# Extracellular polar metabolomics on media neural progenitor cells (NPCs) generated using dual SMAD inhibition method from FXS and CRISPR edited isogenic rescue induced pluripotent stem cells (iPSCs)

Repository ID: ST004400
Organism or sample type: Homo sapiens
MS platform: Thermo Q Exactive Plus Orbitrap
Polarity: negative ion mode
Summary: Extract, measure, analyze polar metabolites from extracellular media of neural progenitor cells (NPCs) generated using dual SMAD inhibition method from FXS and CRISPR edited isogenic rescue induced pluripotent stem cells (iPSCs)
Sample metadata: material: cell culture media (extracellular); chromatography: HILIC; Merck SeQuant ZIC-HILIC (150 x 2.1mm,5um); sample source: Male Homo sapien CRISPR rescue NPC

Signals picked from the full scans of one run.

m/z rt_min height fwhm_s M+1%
236.870 11.84 1.8e5 19 -
240.871 11.86 5.0e5 16 -
238.870 11.86 3.8e5 16 -
242.873 11.86 1.9e5 16 -
316.848 11.86 1.3e5 13 -
184.937 11.86 7.3e4 36 -
386.034 11.89 2.4e5 12 12
126.019 11.89 8.0e4 78 -
314.848 11.89 7.1e4 17 -
172.950 11.91 1.2e5 22 -
180.077 11.91 7.4e4 27 -
152.034 11.91 5.9e4 12 -
122.071 11.91 5.8e4 38 -
197.083 11.91 5.6e4 9 -
147.030 11.94 1.3e5 14 -
172.051 11.94 1.1e5 33 -
148.014 11.94 5.7e4 29 -
392.864 11.96 7.7e4 110 -
154.050 11.96 6.7e4 14 -
174.041 11.96 5.7e4 13 -
312.899 11.98 1.8e5 85 -
172.965 11.98 1.2e5 17 -
371.869 11.98 1.1e5 84 -
84.019 11.98 6.8e4 13 -
114.027 11.98 6.7e4 61 -
135.944 12.01 6.9e5 64 -
94.040 12.01 7.6e4 13 -
115.029 12.01 7.2e4 12 -
172.070 12.01 6.3e4 16 -
109.003 12.03 8.2e4 9 -
115.014 12.03 7.0e4 7 -
78.973 12.03 6.8e4 89 -
104.034 12.03 5.7e4 13 -
95.012 12.13 9.4e4 22 -
133.051 12.15 3.9e5 9 9
172.950 12.15 1.2e5 12 -
232.937 12.15 5.9e4 13 -
94.970 12.18 7.1e4 9 -
205.073 12.18 7.1e4 7 -
172.964 12.20 1.1e5 12 -
134.959 12.20 5.8e4 16 -
170.942 12.22 6.2e5 13 -
94.976 12.22 1.3e5 7 -
88.969 12.22 1.1e5 12 -
147.030 12.22 7.9e4 9 -
133.051 12.25 4.4e5 6 -
172.938 12.25 6.0e4 12 -
94.982 12.27 1.7e5 14 -
201.040 12.27 8.2e4 20 -
74.992 12.30 1.8e5 46 -
172.965 12.30 1.3e5 10 -
94.970 12.30 6.1e4 10 -
111.044 12.30 5.9e4 19 -
115.014 12.32 1.0e5 6 -
149.054 12.32 9.8e4 25 -
155.045 12.32 8.1e4 17 -
115.050 12.32 7.6e4 29 -
138.055 12.32 7.4e4 75 -
192.077 12.32 6.2e4 6 -
93.045 12.32 5.8e4 17 -
377.086 12.35 7.0e4 4 -
195.051 12.35 5.7e4 13 -
133.050 12.37 4.1e5 6 -
140.071 12.37 7.8e4 103 -
103.998 12.37 5.7e4 59 -
172.949 12.39 1.5e5 39 -
172.964 12.42 1.3e5 6 -
166.017 12.42 7.2e4 13 -
152.071 12.42 5.9e4 6 -
93.033 12.44 5.5e5 162 -
94.992 12.44 4.7e5 9 -
132.037 12.44 6.3e4 7 -
133.051 12.47 6.5e5 7 -
217.073 12.47 9.1e4 12 -
142.040 12.47 9.0e4 13 -
170.046 12.47 7.3e4 13 -
255.040 12.47 7.3e4 25 -
117.045 12.47 7.2e4 12 -
122.071 12.47 6.2e4 16 -
218.104 12.47 6.1e4 12 -
201.089 12.47 5.7e4 10 -
313.186 12.49 2.8e5 22 16
379.031 12.49 1.5e5 21 -
92.974 12.49 8.3e4 75 -
123.030 12.49 6.7e4 9 -
218.068 12.49 6.4e4 9 -
170.081 12.49 6.3e4 74 -
171.077 12.49 5.9e4 9 -
165.018 12.51 1.9e5 19 -
203.088 12.51 8.2e4 19 -
145.103 12.51 8.1e4 6 -
219.066 12.51 7.7e4 17 -
111.044 12.51 6.0e4 23 -
397.041 12.52 1.9e5 22 -
265.057 12.52 8.9e4 23 -
209.009 12.54 2.2e5 14 -
185.090 12.54 1.2e5 22 -
321.060 12.59 1.6e5 19 -
172.951 12.59 1.2e5 9 -
166.017 12.59 7.4e4 19 -
302.052 12.59 5.6e4 22 -
320.063 12.59 2.8e5 22 -
108.019 12.61 6.8e5 6 -
107.024 12.61 6.6e5 6 -
150.066 12.61 6.0e5 7 -
175.062 12.61 5.8e5 7 -
124.050 12.61 5.6e5 7 -
82.040 12.61 5.3e5 9 -
162.066 12.61 4.9e5 6 -
95.024 12.61 4.7e5 9 -
149.046 12.61 4.7e5 7 -
110.035 12.61 4.6e5 9 -
126.055 12.61 4.3e5 33 -
125.034 12.61 4.1e5 7 -
146.035 12.61 4.0e5 6 -
202.073 12.61 3.9e5 6 -
99.019 12.61 3.8e5 9 -
119.024 12.61 3.7e5 7 -
94.003 12.61 3.0e5 6 -
97.039 12.61 2.8e5 9 -
135.030 12.61 2.7e5 13 -
152.045 12.61 2.7e5 7 -
123.019 12.61 2.6e5 7 -
166.061 12.61 2.2e5 7 -
147.030 12.61 2.2e5 6 -
138.030 12.61 2.1e5 7 -
178.061 12.61 2.0e5 7 -
160.062 12.61 1.9e5 9 -
225.089 12.61 1.8e5 4 -
134.071 12.61 1.8e5 7 -
191.057 12.61 1.8e5 9 -
161.082 12.61 1.8e5 7 -
119.060 12.61 1.8e5 14 -
108.055 12.61 1.7e5 9 -
135.067 12.61 1.7e5 7 -
96.055 12.61 1.7e5 6 -
104.024 12.61 1.6e5 6 -
205.072 12.61 1.5e5 7 -
135.019 12.61 1.5e5 7 -
156.056 12.61 1.5e5 6 -
140.045 12.61 1.5e5 9 -
213.089 12.61 1.5e5 9 -
76.003 12.61 1.4e5 9 -
110.043 12.61 1.4e5 7 -
203.093 12.61 1.4e5 6 -
162.030 12.61 1.4e5 6 -
137.046 12.61 1.3e5 7 -
98.035 12.61 1.3e5 9 -
229.084 12.61 1.3e5 3 -
79.029 12.61 1.3e5 6 -
191.093 12.61 1.3e5 7 -
94.040 12.61 1.3e5 6 -
165.077 12.61 1.3e5 9 -
155.036 12.61 1.2e5 6 -
123.030 12.61 1.2e5 7 -
199.073 12.61 1.2e5 6 -
172.051 12.61 1.2e5 6 -
158.071 12.61 1.1e5 6 -
232.084 12.61 1.1e5 3 -
100.003 12.61 1.1e5 9 -
146.094 12.61 1.1e5 19 -
218.068 12.61 1.0e5 6 -
84.019 12.61 1.0e5 4 -
142.040 12.61 1.0e5 7 -
151.061 12.61 1.0e5 9 -
115.014 12.61 1.0e5 7 -
180.077 12.61 9.9e4 7 -
176.082 12.61 9.5e4 6 -
97.003 12.61 9.5e4 7 -
153.030 12.61 9.4e4 20 -
217.073 12.61 9.3e4 6 -
118.003 12.61 9.3e4 6 -
126.030 12.61 9.2e4 6 -
170.046 12.61 9.1e4 6 -
190.062 12.61 8.8e4 6 -
155.045 12.61 8.4e4 26 -
96.044 12.61 8.2e4 92 -
212.057 12.61 7.9e4 7 -
167.057 12.61 7.8e4 90 -
137.071 12.61 7.6e4 19 -
132.038 12.61 7.5e4 45 -
192.077 12.61 7.4e4 7 -
95.060 12.61 7.3e4 16 -
227.068 12.61 7.0e4 6 -
221.067 12.61 6.9e4 4 -
206.068 12.61 6.7e4 6 -
115.029 12.61 6.6e4 6 -
162.041 12.61 6.5e4 10 -
231.100 12.61 5.9e4 4 -
181.051 12.61 5.7e4 9 -
220.083 12.63 7.9e4 5 -
136.935 12.63 6.8e4 76 -
94.992 12.71 4.8e5 7 -
133.050 12.73 3.9e5 6 -
172.964 12.73 1.3e5 12 -
156.951 12.73 1.2e5 188 -
134.972 12.73 6.0e4 12 -
154.050 12.75 5.8e4 6 -
232.936 12.78 6.7e4 10 -
133.051 12.80 4.9e5 6 -
